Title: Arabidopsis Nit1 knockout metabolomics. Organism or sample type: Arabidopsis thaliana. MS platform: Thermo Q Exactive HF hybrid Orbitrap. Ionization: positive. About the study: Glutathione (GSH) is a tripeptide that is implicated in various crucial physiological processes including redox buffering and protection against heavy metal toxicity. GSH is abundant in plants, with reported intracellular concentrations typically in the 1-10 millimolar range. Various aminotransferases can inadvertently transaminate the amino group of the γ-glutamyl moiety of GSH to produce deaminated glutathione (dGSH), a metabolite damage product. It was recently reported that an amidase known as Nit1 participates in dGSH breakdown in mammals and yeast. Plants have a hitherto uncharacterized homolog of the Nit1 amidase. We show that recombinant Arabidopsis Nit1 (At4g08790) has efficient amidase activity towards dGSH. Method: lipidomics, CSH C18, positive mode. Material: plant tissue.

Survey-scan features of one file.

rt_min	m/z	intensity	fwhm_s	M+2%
5.08	925.5339	5.1e6	2	41
5.08	824.6268	4.1e6	3	19
5.08	599.5044	2.4e6	4	-
5.08	903.5651	2.0e6	2	19
5.08	792.5754	1.6e6	3	22
5.08	615.2460	1.3e6	3	-
5.08	199.1450	1.2e6	4	-
5.08	603.5358	1.2e6	3	-
5.08	760.2024	1.2e6	4	57
5.08	436.3428	8.8e5	5	-
5.08	907.5205	8.7e5	2	-
5.08	939.6034	8.6e5	2	-
5.08	199.1509	8.0e5	4	-
5.08	905.5073	8.0e5	2	-
5.08	478.3901	7.6e5	3	-
5.08	395.3678	7.5e5	2	-
5.08	657.2932	6.1e5	3	-
5.08	597.2355	5.8e5	2	-
5.08	258.0981	5.7e5	4	-
5.08	779.5689	5.7e5	5	-
5.09	324.2174	3.2e6	7	-
5.09	339.2901	1.4e6	3	-
5.09	817.5236	1.3e6	3	19
5.09	366.2645	1.2e6	7	-
5.09	301.1414	9.8e5	3	-
5.09	965.6190	9.4e5	5	33
5.09	206.0897	9.2e5	7	-
5.09	823.6061	8.1e5	4	-
5.09	156.1134	7.9e5	5	-
5.09	187.0619	6.5e5	5	-
5.10	236.1680	1.4e6	7	-
5.10	300.1451	8.1e5	6	-
5.10	744.5554	4.7e6	3	-
5.10	214.1022	1.1e6	3	-
5.10	586.4394	6.2e5	2	-
5.11	738.5059	4.6e6	5	11
5.12	924.2704	5.8e5	3	67
5.12	803.6295	7.1e5	3	-
5.14	575.5039	4.7e6	4	8
5.14	413.8021	8.8e5	4	-
5.15	179.1327	4.3e6	3	-
5.15	179.3783	3.1e6	3	-
5.15	554.5154	2.1e6	3	-
5.15	179.3834	1.8e6	3	-
5.15	740.5340	7.9e5	3	-
5.15	812.1271	7.7e5	4	-
5.15	784.1872	7.0e5	3	-
5.15	790.6436	6.9e5	3	-
5.15	922.6441	8.8e5	5	-
5.16	196.1489	5.6e6	4	-
5.16	196.3938	4.3e6	4	-
5.16	196.3996	2.8e6	4	-
5.16	184.0737	1.1e6	4	-
5.16	758.4260	7.7e5	3	-
5.18	806.5683	5.1e6	3	-
5.18	341.3057	1.1e6	3	-
5.19	619.5306	5.8e6	2	10
5.19	756.5548	1.4e6	4	-
5.19	335.2587	1.4e6	3	-
5.19	601.5190	1.4e6	3	-
5.19	774.5930	8.7e5	2	-
5.19	854.6282	6.9e5	2	-
5.19	714.5077	6.8e5	3	-
5.19	795.5768	6.6e5	2	-
5.19	556.5310	4.0e6	2	-
5.19	826.5970	1.4e6	6	-
5.19	894.6222	1.3e6	2	42
5.19	165.0914	1.2e6	2	-
5.19	816.6505	1.1e6	6	-
5.19	868.6451	9.0e5	3	-
5.19	765.5287	8.4e5	2	-
5.19	185.6315	7.4e5	3	-
5.19	478.3900	6.2e5	3	-
5.19	782.5724	6.1e5	2	-
5.19	643.5311	6.0e5	3	-
5.19	813.6130	5.9e5	2	-
5.19	240.1616	5.8e5	3	-
5.20	432.3896	1.6e6	6	-
5.20	827.5642	1.5e6	2	-
5.20	801.5504	6.4e5	2	-
5.21	921.5667	1.6e6	5	-
5.21	580.4941	8.1e5	3	-
5.21	892.6507	7.8e5	3	-
5.21	650.5885	6.7e5	3	-
5.21	517.4859	5.7e5	3	-
5.22	986.6800	9.4e5	4	-
5.22	160.0231	5.8e5	10	-
5.23	749.5344	3.6e6	5	-
5.23	226.8767	3.3e6	5	-
5.23	227.1272	2.5e6	5	-
5.23	226.8839	2.1e6	5	-
5.23	227.1345	1.5e6	5	-
5.23	778.5963	1.1e6	3	-
5.23	837.6447	7.7e5	3	-
5.23	629.2259	5.8e5	4	-
5.23	740.5667	5.7e5	2	-
5.26	794.5925	5.7e5	3	-
5.27	906.5166	4.5e6	3	-
5.27	907.6295	2.1e6	5	37
5.27	994.6287	1.6e6	4	44
